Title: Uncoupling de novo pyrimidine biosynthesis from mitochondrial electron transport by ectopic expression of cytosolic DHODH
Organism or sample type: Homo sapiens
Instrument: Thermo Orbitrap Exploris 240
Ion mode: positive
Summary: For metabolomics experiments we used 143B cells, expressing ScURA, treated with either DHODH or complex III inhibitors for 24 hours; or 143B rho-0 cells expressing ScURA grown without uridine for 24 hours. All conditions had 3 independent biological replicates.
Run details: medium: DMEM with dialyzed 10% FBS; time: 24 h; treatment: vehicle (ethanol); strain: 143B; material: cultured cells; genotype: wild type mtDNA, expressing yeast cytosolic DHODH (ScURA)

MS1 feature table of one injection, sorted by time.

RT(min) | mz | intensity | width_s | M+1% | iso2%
7.73 | 136.062 | 1.8e5 | 13 | - | -
7.73 | 147.103 | 1.8e5 | 9 | - | -
7.75 | 177.033 | 3.6e5 | 7 | - | -
7.75 | 125.000 | 2.6e5 | 4 | - | -
7.75 | 68.353 | 2.2e5 | 8 | - | -
7.75 | 386.069 | 2.1e5 | 12 | - | -
7.75 | 225.196 | 1.8e5 | 15 | - | -
7.75 | 799.244 | 1.5e5 | 9 | - | -
7.76 | 77.023 | 4.9e5 | 8 | - | -
7.76 | 244.166 | 3.0e5 | 15 | - | -
7.76 | 184.107 | 1.9e5 | 9 | - | -
7.76 | 245.059 | 1.9e5 | 7 | - | -
7.76 | 366.007 | 1.7e5 | 8 | - | -
7.76 | 332.186 | 1.6e5 | 7 | - | -
7.76 | 162.022 | 1.5e5 | 9 | - | -
7.76 | 170.096 | 1.2e5 | 8 | - | -
7.76 | 298.956 | 1.2e5 | 5 | - | -
7.76 | 311.085 | 1.1e5 | 9 | - | -
7.76 | 102.091 | 7.6e4 | 7 | - | -
7.78 | 179.048 | 1.1e6 | 12 | - | -
7.78 | 76.021 | 3.8e5 | 12 | - | -
7.78 | 364.011 | 3.2e5 | 11 | - | -
7.78 | 146.981 | 2.3e5 | 19 | - | -
7.78 | 233.077 | 2.1e5 | 10 | - | -
7.78 | 671.095 | 1.5e5 | 11 | - | -
7.78 | 335.279 | 1.0e5 | 12 | - | -
7.78 | 163.133 | 8.5e4 | 8 | - | -
7.79 | 118.086 | 1.0e6 | 4 | - | -
7.79 | 519.179 | 9.1e5 | 16 | 26 | -
7.79 | 308.109 | 1.7e5 | 10 | - | -
7.79 | 551.124 | 1.7e5 | 9 | - | -
7.81 | 637.157 | 9.8e5 | 14 | 25 | -
7.81 | 306.076 | 5.2e5 | 15 | - | -
7.81 | 798.241 | 4.0e5 | 10 | - | -
7.81 | 133.061 | 4.0e5 | 11 | - | -
7.81 | 820.224 | 2.0e5 | 8 | - | -
7.81 | 235.129 | 1.7e5 | 6 | - | -
7.81 | 272.258 | 1.3e5 | 14 | - | -
7.81 | 315.159 | 1.0e5 | 8 | - | -
7.81 | 149.066 | 9.0e4 | 6 | - | -
